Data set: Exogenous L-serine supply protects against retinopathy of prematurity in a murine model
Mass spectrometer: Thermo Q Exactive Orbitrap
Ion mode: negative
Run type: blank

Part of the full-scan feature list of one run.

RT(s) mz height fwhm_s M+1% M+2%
5 88.0390 8.0e5 8 - -
5 130.0858 4.8e5 7 - -
5 116.0702 3.3e5 8 - -
5 137.1030 1.3e5 8 - -
5 122.0840 5.5e4 7 - -
5 120.0683 4.5e4 8 - -
6 96.9684 1.4e5 6 - -
7 112.0501 4.3e6 8 3 12
7 146.0232 1.2e6 6 - -
7 80.9638 6.7e5 7 - -
7 96.0077 4.4e5 5 - -
7 256.2349 3.6e5 202 6 -
7 87.0438 2.6e5 7 - -
7 253.2159 8.3e4 57 - -
7 179.0545 4.7e4 7 - -
7 72.0078 4.2e4 9 - -
9 93.0332 8.3e5 13 3 -
9 73.0282 5.0e5 6 - -
9 116.9330 2.6e5 107 - -
9 219.1739 8.8e4 15 19 -
10 94.9791 3.1e6 13 - -
10 95.9788 1.3e5 40 - -
10 91.0208 1.1e5 15 - -
10 194.9383 6.1e4 35 - -
10 292.8901 5.0e4 31 - -
12 311.1673 9.0e5 173 18 1
12 325.1829 8.2e5 157 17 -
12 172.9564 7.8e5 33 - -
12 339.1984 5.5e5 54 20 4
12 154.9458 3.9e5 46 - -
12 297.1515 3.5e5 52 - -
12 116.9270 1.5e5 33 - -
12 196.9927 1.1e5 124 - -
12 232.9232 9.4e4 36 - -
12 194.9043 9.2e4 33 - -
12 173.9559 6.9e4 11 - -
12 174.9532 3.7e4 48 - -
13 149.9929 2.4e5 594 - -
19 82.0285 2.5e5 15 - -
20 106.0203 5.0e4 13 - -
27 160.0500 1.2e5 20 - -
27 117.0191 6.7e4 17 - -
27 110.0426 6.3e4 187 - -
28 134.0344 3.7e5 189 - -
39 120.0188 8.0e4 124 - -
39 150.0293 5.3e4 163 - -
40 94.0285 4.3e4 189 - -
41 117.0192 7.6e4 21 - -
41 172.0693 4.3e4 139 - -
43 119.0600 1.2e5 187 - -
43 185.0817 1.1e5 188 - -
43 122.0709 4.1e4 188 - -
44 134.0582 5.7e4 143 - -
44 84.0271 4.3e4 181 - -
45 111.0549 1.4e5 187 - -
45 106.0591 1.2e5 45 - -
45 166.0606 7.5e4 164 - -
45 139.0497 4.8e4 108 - -
51 298.1549 5.9e4 126 - -
51 242.1033 4.7e4 172 - -
52 126.9689 8.2e4 497 - -
53 106.0204 7.9e4 16 - -
54 107.0547 4.0e4 45 - -
56 138.0657 1.7e5 189 - -
56 108.0552 1.2e5 184 - -
56 93.0081 8.0e4 187 - -
56 187.0721 5.1e4 38 - -
57 107.0348 5.0e6 352 - -
57 132.0552 1.4e6 233 - -
57 91.0288 1.2e6 188 - -
57 145.0504 1.1e6 232 - -
57 121.0505 8.2e5 232 - -
57 120.0552 7.3e5 188 - -
57 163.0610 6.5e5 187 - -
57 118.0396 5.2e5 187 - -
57 186.0770 4.0e5 187 - -
57 147.0660 3.5e5 187 - -
57 124.0501 2.9e5 187 - -
57 144.0551 2.3e5 188 - -
57 146.0708 1.9e5 189 - -
57 213.0879 1.8e5 188 - -
57 121.0393 1.5e5 187 - -
57 161.0453 1.4e5 185 - -
57 174.0769 1.3e5 181 - -
57 225.0879 1.2e5 187 - -
57 161.0817 1.2e5 184 - -
57 201.0766 1.1e5 184 - -
57 135.0661 9.4e4 185 - -
57 164.0813 7.8e4 188 - -
57 227.1036 5.0e4 137 - -
57 117.0444 4.8e4 135 - -
57 123.0661 4.7e4 85 - -
65 106.0195 1.3e5 24 - -
65 107.0146 4.5e4 45 - -
66 110.0345 4.8e5 178 - -
66 117.0192 9.7e4 41 - -
66 108.0319 5.7e4 105 - -
66 92.0322 4.2e4 111 - -
70 108.0382 1.6e5 180 - -
70 135.0297 8.9e4 185 - -
70 158.0707 7.6e4 192 - -
70 152.0449 7.5e4 145 - -
70 140.0450 7.1e4 53 - -
70 138.0293 6.7e4 29 - -
70 229.0829 6.3e4 178 - -
70 137.0453 6.2e4 163 - -
70 193.0715 6.1e4 85 - -
70 154.0607 5.1e4 7 - -
70 205.0716 5.1e4 151 - -
70 123.0185 4.9e4 51 - -
70 123.0297 4.7e4 12 - -
70 168.0763 4.1e4 37 - -
70 207.0872 3.8e4 73 - -
70 218.0669 3.8e4 62 - -
72 131.0348 1.1e6 283 - -
72 190.0718 1.8e5 290 - -
72 173.0817 1.7e5 200 - -
72 96.0554 1.6e5 185 - -
72 106.0202 1.2e5 5 - -
72 143.0347 8.0e4 180 - -
72 164.0562 4.6e4 142 - -
81 133.0504 7.4e5 184 - -
81 81.0445 3.8e5 237 - -
81 95.0237 2.4e5 184 - -
81 149.0453 2.1e5 185 - -
81 106.0199 1.3e5 19 - -
81 98.0346 6.2e4 164 - -
81 176.0562 5.7e4 181 - -
82 83.0237 1.8e6 116 - -
82 109.0392 1.7e6 189 - -
82 107.0428 8.0e5 190 2 -
82 158.0456 1.5e5 178 - -
82 146.0456 4.5e4 113 - -
82 197.0817 3.8e4 62 - -
83 160.0612 9.8e4 185 - -
83 164.0643 4.4e4 187 - -
85 156.0551 1.2e5 184 - -
85 228.0876 8.2e4 185 - -
85 200.0562 6.7e4 187 - -
86 214.0719 1.0e5 184 13 -
87 162.0769 9.6e4 177 - -
87 211.0723 8.6e4 180 - -
89 106.0597 1.2e5 25 - -
89 165.0766 1.0e5 188 - -
90 79.0289 5.3e4 52 - -
90 187.0802 3.9e4 85 - -
94 121.9981 3.9e4 196 - -
96 106.0589 1.0e5 8 - -
96 139.0610 3.7e4 157 - -
96 84.0442 3.7e4 67 - -
97 106.0194 1.1e5 20 - -
102 106.0595 1.1e5 11 - -
104 150.0657 3.9e5 188 - -
104 159.0660 3.8e5 188 - -
104 175.0610 2.8e5 187 8 -
104 177.0766 2.3e5 187 - -
104 106.0202 1.1e5 7 - -
104 191.0923 9.6e4 185 - -
104 203.0923 8.5e4 184 - -
104 155.0347 8.1e4 18 - -
104 199.0722 6.9e4 172 - -
104 237.0880 6.8e4 116 - -
104 176.0813 6.5e4 165 - -
104 187.0721 6.3e4 140 - -
104 252.0989 5.8e4 180 - -
104 132.0381 5.3e4 161 - -
104 170.0456 4.6e4 180 - -
105 212.0927 9.9e4 187 - -
105 222.0770 3.8e4 14 - -
109 313.1631 4.5e4 35 - -
113 106.0195 1.1e5 12 - -
114 218.1033 4.8e4 174 - -
114 189.0878 4.2e4 110 - -
114 215.0924 3.9e4 51 - -
115 107.0548 4.3e4 44 - -
118 106.0202 9.7e4 13 - -
128 154.9409 6.3e4 192 - -
128 134.0456 3.8e4 64 - -
138 67.0289 4.2e4 62 - -
140 106.0592 1.2e5 44 - -
142 82.0397 6.3e5 68 - -
142 136.0501 4.7e5 187 - -
142 122.0345 4.6e5 184 - -
142 107.0237 1.9e5 188 - -
142 108.0189 1.9e5 187 - -
142 151.0609 7.6e4 181 - -
143 188.0926 6.2e4 164 - -
147 120.0189 7.2e4 131 - -
148 130.0395 6.9e5 185 - -
148 172.0613 2.4e5 185 - -
148 198.0770 2.3e5 185 11 -
148 202.0719 2.0e5 185 - -
148 116.0240 1.9e5 183 - -
148 160.0500 1.7e5 167 11 -
148 187.0610 1.7e5 184 10 -
148 216.0876 1.5e5 184 - -
148 173.0453 1.5e5 81 - -
148 89.0132 1.4e5 25 - -
148 133.0392 1.4e5 151 - -
148 184.0613 1.3e5 187 - -
